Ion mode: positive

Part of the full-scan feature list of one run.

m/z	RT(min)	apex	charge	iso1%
163.959	12.00	5.1e0	-	-
204.920	12.00	5.1e0	-	-
110.019	12.02	9.9e0	-	-
101.075	12.04	1.7e1	-	-
267.904	12.04	1.4e1	-	-
161.969	12.04	1.2e1	-	-
357.267	12.04	1.0e1	-	-
100.474	12.04	9.6e0	-	-
391.286	12.04	8.1e0	-	-
446.309	12.04	6.1e0	-	-
151.974	12.04	4.1e0	-	-
313.906	12.06	1.7e1	-	-
397.340	12.06	1.7e1	-	-
102.134	12.06	1.0e1	-	-
102.969	12.06	7.1e0	-	-
100.967	12.07	2.7e1	-	-
161.974	12.07	1.6e1	-	-
114.016	12.07	1.3e1	-	-
272.882	12.07	1.1e1	-	-
455.369	12.07	7.1e0	-	-
153.131	12.07	6.1e0	-	-
100.373	12.07	5.1e0	-	-
293.895	12.09	1.8e1	-	-
165.991	12.09	1.3e1	-	-
100.428	12.09	7.1e0	-	-
181.929	12.11	1.9e1	-	-
291.254	12.11	9.1e0	-	-
108.967	12.11	7.1e0	-	-
111.952	12.11	6.9e0	-	-
187.928	12.12	2.4e1	-	-
144.971	12.12	1.3e1	-	-
135.973	12.12	9.1e0	-	-
297.086	12.12	8.1e0	-	-
105.960	12.12	5.1e0	-	-
102.510	12.14	2.1e1	-	-
147.936	12.14	1.9e1	-	-
189.928	12.14	1.3e1	-	-
542.432	12.14	1.1e1	-	-
112.959	12.14	7.7e0	-	-
231.943	12.14	7.1e0	-	-
100.235	12.14	5.4e0	-	-
163.966	12.14	4.1e0	-	-
102.130	12.16	1.1e1	-	-
119.964	12.16	7.7e0	-	-
124.966	12.17	1.5e1	-	-
146.958	12.17	8.1e0	-	-
289.854	12.17	5.7e0	-	-
126.971	12.17	5.1e0	-	-
133.931	12.19	5.1e0	-	-
261.854	12.21	5.1e0	-	-
135.927	12.21	5.1e0	-	-
245.887	12.23	1.8e1	-	-
100.241	12.23	1.2e1	-	-
468.363	12.23	7.1e0	-	-
688.535	12.23	5.1e0	-	-
154.967	12.24	2.4e1	-	-
153.960	12.24	1.9e1	-	-
223.994	12.24	1.6e1	-	-
281.057	12.24	6.1e0	-	-
246.885	12.24	5.4e0	-	-
141.959	12.26	2.6e1	-	-
113.518	12.26	7.1e0	-	-
380.331	12.26	5.1e0	-	-
133.976	12.28	2.2e1	-	-
573.451	12.28	6.1e0	-	-
295.890	12.29	1.1e1	-	-
296.888	12.29	6.1e0	-	-
291.893	12.31	1.7e1	-	-
149.934	12.31	1.3e1	-	-
542.419	12.31	6.1e0	-	-
158.968	12.33	2.6e1	-	-
293.887	12.33	1.6e1	-	-
108.518	12.33	1.4e1	-	-
100.104	12.33	5.4e0	-	-
379.308	12.34	1.1e1	-	-
689.539	12.34	5.1e0	-	-
111.284	12.34	5.1e0	-	-
586.452	12.34	4.1e0	-	-
223.989	12.36	1.6e1	-	-
126.968	12.36	1.2e1	-	-
254.865	12.36	1.0e1	-	-
423.332	12.36	6.1e0	-	-
133.979	12.38	1.4e1	-	-
498.402	12.38	1.2e1	-	-
135.977	12.38	7.1e0	-	-
137.967	12.40	2.7e1	-	-
161.971	12.40	1.2e1	-	-
109.969	12.41	1.2e1	-	-
185.935	12.41	1.2e1	-	-
211.437	12.41	6.1e0	-	-
100.866	12.41	6.1e0	-	-
114.959	12.43	1.6e1	-	-
102.960	12.43	1.1e1	-	-
114.015	12.43	1.0e1	-	-
272.883	12.43	1.0e1	-	-
109.513	12.43	7.1e0	-	-
298.878	12.43	6.1e0	-	-
113.520	12.43	6.1e0	-	-
178.996	12.45	1.8e1	-	-
158.005	12.45	1.2e1	-	-
